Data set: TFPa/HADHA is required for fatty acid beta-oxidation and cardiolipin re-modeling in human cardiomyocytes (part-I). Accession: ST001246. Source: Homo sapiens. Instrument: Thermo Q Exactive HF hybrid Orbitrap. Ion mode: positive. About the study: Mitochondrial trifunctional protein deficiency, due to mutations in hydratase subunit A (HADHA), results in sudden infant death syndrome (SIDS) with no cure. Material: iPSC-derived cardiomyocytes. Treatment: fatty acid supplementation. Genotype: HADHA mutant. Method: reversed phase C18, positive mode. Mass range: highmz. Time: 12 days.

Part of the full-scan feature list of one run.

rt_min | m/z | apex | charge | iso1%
3.34 | 1349.5303 | 4.7e6 | 2 | 167
3.34 | 1791.7157 | 4.5e6 | 2 | 131
3.34 | 1344.5801 | 4.1e6 | 2 | 179
3.34 | 1786.7608 | 3.3e6 | 1 | 169
3.34 | 1347.0560 | 3.2e6 | 2 | 162
3.34 | 1787.2631 | 2.4e6 | 2 | 234
3.34 | 1814.7825 | 2.1e6 | 1 | 122
3.34 | 1856.8315 | 1.1e6 | 1 | 121
3.34 | 1358.5888 | 1.0e6 | 2 | 190
3.34 | 1803.2514 | 9.6e5 | 2 | 170
3.34 | 1361.0646 | 8.8e5 | 2 | 168
3.34 | 1769.7301 | 6.6e5 | 1 | 123
3.35 | 1297.6276 | 7.2e5 | 1 | 90
3.94 | 1213.6842 | 9.4e5 | 1 | 67
4.19 | 1759.7239 | 7.8e5 | 1 | 120
4.19 | 1347.7397 | 3.6e6 | 1 | 90
4.26 | 1265.7359 | 5.2e5 | 1 | 66
4.28 | 1740.0422 | 1.2e6 | 1 | 102
4.28 | 1762.0229 | 6.0e5 | 1 | 103
4.28 | 1718.0609 | 9.6e5 | 1 | 99
4.28 | 1508.0694 | 5.9e5 | 1 | 93
4.29 | 1458.0534 | 8.7e5 | 1 | 90
4.32 | 1408.0374 | 5.9e5 | 1 | 81
4.34 | 1814.0530 | 6.0e5 | 1 | 111
4.34 | 1770.0903 | 3.3e6 | 1 | 106
4.34 | 1792.0715 | 2.4e6 | 1 | 111
4.34 | 1720.0747 | 6.6e5 | 1 | 94
4.34 | 1787.1231 | 5.9e5 | 1 | 108
4.34 | 1743.0600 | 5.2e5 | - | -
4.34 | 1589.0627 | 5.1e5 | 1 | 90
4.35 | 1615.0792 | 6.1e5 | 1 | 92
4.36 | 1227.7571 | 2.0e6 | 1 | 68
4.36 | 1484.0680 | 9.5e5 | 1 | 85
4.36 | 1434.0522 | 8.7e5 | 1 | 81
4.38 | 1249.7393 | 5.9e6 | 1 | 70
4.38 | 1561.1055 | 1.4e6 | - | -
4.43 | 1510.0858 | 2.8e6 | 1 | 91
4.43 | 1460.0690 | 1.6e6 | 1 | 91
4.43 | 1560.1016 | 1.4e6 | - | -
4.43 | 1486.0854 | 8.0e5 | 1 | 88
4.43 | 1532.0677 | 7.3e5 | 1 | 89
4.46 | 1536.1027 | 1.5e6 | 1 | 89
4.46 | 1586.1211 | 6.6e5 | 1 | 96
4.46 | 1558.0860 | 5.5e5 | 1 | 91
4.48 | 1562.1176 | 7.2e5 | - | -
4.49 | 1563.1256 | 6.9e5 | 1 | 51
4.55 | 1203.7373 | 1.8e6 | - | -
4.56 | 1204.7401 | 1.2e6 | - | -
4.59 | 1500.0958 | 1.7e6 | 1 | 84
4.59 | 1538.1098 | 8.9e5 | - | -
4.59 | 1531.1156 | 5.5e5 | - | -
4.59 | 1522.0794 | 5.3e5 | 1 | 104
4.60 | 1455.0875 | 2.1e6 | 1 | 88
4.61 | 1478.1139 | 9.0e5 | 1 | 88
4.61 | 1559.1511 | 8.1e5 | 1 | 96
4.61 | 1433.1034 | 3.0e7 | 1 | 91
4.61 | 1459.1197 | 2.2e7 | 1 | 88
4.61 | 1428.1227 | 1.4e7 | 1 | 96
4.61 | 1509.1364 | 3.4e6 | 1 | 96
4.61 | 1535.1524 | 3.1e6 | 1 | 93
4.61 | 1428.6244 | 2.9e6 | 1 | 59
4.61 | 1768.9192 | 1.8e6 | 2 | 127
4.61 | 1418.6345 | 1.8e6 | - | -
4.61 | 1417.1320 | 1.8e6 | - | -
4.61 | 1486.0765 | 1.3e6 | 1 | 113
4.61 | 1421.1031 | 1.0e6 | 1 | 91
4.61 | 1419.1368 | 8.5e5 | 1 | 12
4.61 | 1467.0938 | 7.9e5 | 1 | 113
4.61 | 1425.6154 | 7.6e5 | 1 | 52
4.61 | 1445.1116 | 6.1e5 | 1 | 47
4.61 | 1784.4013 | 5.9e5 | 2 | 110
4.61 | 1426.1161 | 5.8e5 | - | -
4.61 | 1776.8956 | 5.2e5 | 2 | 128
4.62 | 1406.1428 | 2.0e8 | 1 | 88
4.62 | 1405.9369 | 1.2e6 | 1 | 91
4.62 | 1406.3460 | 1.2e6 | 1 | 100
4.62 | 1463.1304 | 8.5e5 | - | -
4.62 | 1770.9226 | 5.8e5 | 2 | 114
4.64 | 1417.6326 | 3.2e6 | 2 | 99
4.64 | 1770.4227 | 1.1e6 | - | -
4.64 | 1757.4234 | 1.0e6 | 2 | 219
4.64 | 1768.4159 | 9.3e5 | - | -
4.64 | 1447.1202 | 8.9e5 | 1 | 88
4.64 | 1591.1409 | 7.9e5 | 1 | 46
4.64 | 1433.6010 | 7.2e5 | 1 | 51
4.65 | 1453.1314 | 3.3e6 | 1 | 78
4.65 | 1424.1518 | 1.1e6 | 1 | 99
4.67 | 1485.1369 | 6.7e6 | 1 | 83
4.67 | 1475.1107 | 6.9e5 | 1 | 89
4.67 | 1507.1182 | 1.5e6 | 1 | 79
4.67 | 1481.1014 | 1.4e6 | 1 | 101
4.67 | 1532.1242 | 8.2e5 | 1 | 77
4.67 | 1612.1151 | 6.1e5 | 1 | 98
4.68 | 1506.1123 | 5.4e5 | - | -
4.69 | 1409.1052 | 7.7e6 | 1 | 90
4.69 | 1538.1149 | 3.1e6 | 1 | 85
4.69 | 1431.0872 | 1.8e6 | 1 | 83
4.69 | 1564.1304 | 1.8e6 | 1 | 71
4.69 | 1562.1156 | 1.2e6 | 1 | 83
4.69 | 1457.0998 | 1.1e6 | 1 | 56
4.69 | 1588.1320 | 1.0e6 | 1 | 84
4.69 | 1534.0784 | 8.0e5 | 1 | 86
4.70 | 1462.0838 | 1.1e7 | 1 | 91
4.70 | 1488.0994 | 1.0e7 | 1 | 87
4.70 | 1512.0973 | 5.7e6 | 1 | 90
4.70 | 1434.0482 | 3.4e6 | 1 | 92
4.70 | 1484.0634 | 1.3e6 | 1 | 80
4.70 | 1511.0733 | 1.1e6 | - | -
4.70 | 1496.1068 | 5.8e5 | 1 | 97
4.70 | 1619.1104 | 7.8e5 | 1 | 101
4.70 | 1593.0935 | 5.6e5 | 1 | 92
4.70 | 1470.0580 | 5.1e5 | 1 | 98
4.71 | 1518.0687 | 5.6e5 | 1 | 87
4.72 | 1412.0697 | 4.7e7 | 1 | 84
4.72 | 1482.1111 | 1.7e6 | 1 | 85
4.72 | 1543.0781 | 9.7e5 | 1 | 82
4.72 | 1565.0389 | 5.4e5 | 1 | 83
4.74 | 1772.1054 | 6.6e5 | 1 | 95
4.75 | 1673.0853 | 4.5e6 | 1 | 118
4.75 | 1649.0856 | 3.5e6 | 1 | 91
4.75 | 1696.0699 | 1.9e6 | 1 | 88
4.75 | 1573.0519 | 1.2e6 | 1 | 84
4.75 | 1672.0758 | 9.0e5 | - | -
4.75 | 1648.0791 | 8.1e5 | - | -
4.75 | 1623.0665 | 6.3e5 | 1 | 123
4.75 | 1695.0628 | 5.6e5 | - | -
4.76 | 1438.0845 | 6.1e6 | 1 | 88
4.76 | 1435.1238 | 7.4e5 | 1 | 71
4.77 | 1723.1000 | 1.5e6 | 1 | 161
4.77 | 1746.0857 | 9.9e5 | 1 | 93
4.77 | 1508.1268 | 9.9e5 | 1 | 86
4.77 | 1569.0908 | 6.0e5 | - | -
4.78 | 1796.1011 | 1.8e6 | 1 | 107
4.78 | 1642.0826 | 7.4e5 | 1 | 70
4.80 | 1725.1116 | 2.8e6 | 1 | 75
4.81 | 1774.1201 | 2.7e7 | 1 | 106
4.81 | 1791.1455 | 4.6e6 | 1 | 100
4.81 | 1750.1195 | 3.3e6 | 1 | 108
4.81 | 1697.1478 | 9.8e5 | 1 | 47
4.82 | 1619.1078 | 1.3e7 | 1 | 100
4.82 | 1649.0824 | 5.5e6 | 1 | 103
4.82 | 1695.1389 | 1.8e6 | - | -
4.82 | 1640.1606 | 1.1e6 | 1 | 80
4.82 | 1594.1637 | 9.5e5 | - | -
4.82 | 1800.1285 | 5.5e5 | 1 | 117
4.83 | 1669.1242 | 2.6e7 | 1 | 101
4.83 | 1693.1107 | 6.0e5 | 1 | 24
4.85 | 1564.1307 | 2.7e8 | 1 | 97
4.85 | 1514.1151 | 2.4e8 | 1 | 95
4.85 | 1487.1523 | 1.7e7 | 1 | 88
4.85 | 1437.1352 | 8.0e6 | 1 | 83
4.85 | 1645.1246 | 4.1e6 | - | -
4.85 | 1565.3119 | 4.0e6 | - | -
4.85 | 1515.2881 | 3.5e6 | - | -
4.85 | 1564.3602 | 2.5e6 | 1 | 102
4.85 | 1514.3342 | 2.3e6 | 1 | 99
4.85 | 1696.1433 | 2.1e6 | - | -
4.85 | 1494.0624 | 1.9e6 | 1 | 84
4.85 | 1586.1097 | 1.6e6 | 1 | 128
4.85 | 1691.1033 | 1.1e6 | 1 | 96
4.85 | 1565.4331 | 9.6e5 | - | -
4.85 | 1514.4030 | 8.8e5 | 1 | 95
4.85 | 1614.1431 | 6.5e5 | - | -
4.86 | 1536.0948 | 2.4e6 | 1 | 79
4.86 | 1530.0877 | 1.5e6 | 1 | 126
4.86 | 1463.1561 | 1.3e6 | - | -
4.86 | 1699.0962 | 9.2e5 | 1 | 60
4.86 | 1504.0728 | 7.2e5 | 1 | 104
4.87 | 1594.0960 | 3.2e6 | 1 | 133
4.88 | 1464.0986 | 6.3e7 | 1 | 92
4.88 | 1544.0828 | 5.1e6 | 1 | 105
4.88 | 1513.1644 | 1.3e6 | - | -
4.88 | 1480.0711 | 1.2e6 | - | -
4.88 | 1486.0778 | 8.8e5 | - | -
4.88 | 1676.1009 | 7.9e5 | - | -
4.88 | 1464.3077 | 6.5e5 | - | -
4.88 | 1590.1453 | 3.9e7 | 1 | 99
4.88 | 1481.0749 | 2.1e6 | 1 | 73
4.88 | 1509.1246 | 6.3e5 | 1 | 72
4.89 | 1624.0710 | 1.4e6 | 1 | 116
4.90 | 1540.1306 | 1.3e8 | 1 | 96
4.90 | 1520.0808 | 3.6e6 | 1 | 128
4.90 | 1601.0761 | 1.8e6 | 1 | 76
4.90 | 1512.0931 | 1.4e6 | 1 | 88
4.90 | 1556.0977 | 1.2e6 | - | -
4.90 | 1491.2168 | 1.2e6 | 1 | 44
4.90 | 1528.1272 | 7.8e5 | - | -
4.90 | 1675.0930 | 7.5e5 | - | -
4.90 | 1542.2396 | 6.8e5 | - | -
4.90 | 1578.0702 | 6.1e5 | 1 | 104
4.91 | 1566.1464 | 2.0e8 | 1 | 99
4.91 | 1616.1614 | 1.0e8 | 1 | 100
4.91 | 1490.1149 | 1.0e8 | 1 | 96
4.91 | 1570.1005 | 1.0e7 | 1 | 118
4.91 | 1621.1194 | 9.4e6 | 1 | 55
4.91 | 1596.1164 | 7.9e6 | 1 | 98
4.91 | 1546.0967 | 6.1e6 | 1 | 72
4.91 | 1646.1323 | 4.0e6 | 1 | 104
4.91 | 1507.0945 | 3.0e6 | 1 | 77
4.91 | 1557.1087 | 2.9e6 | 1 | 81
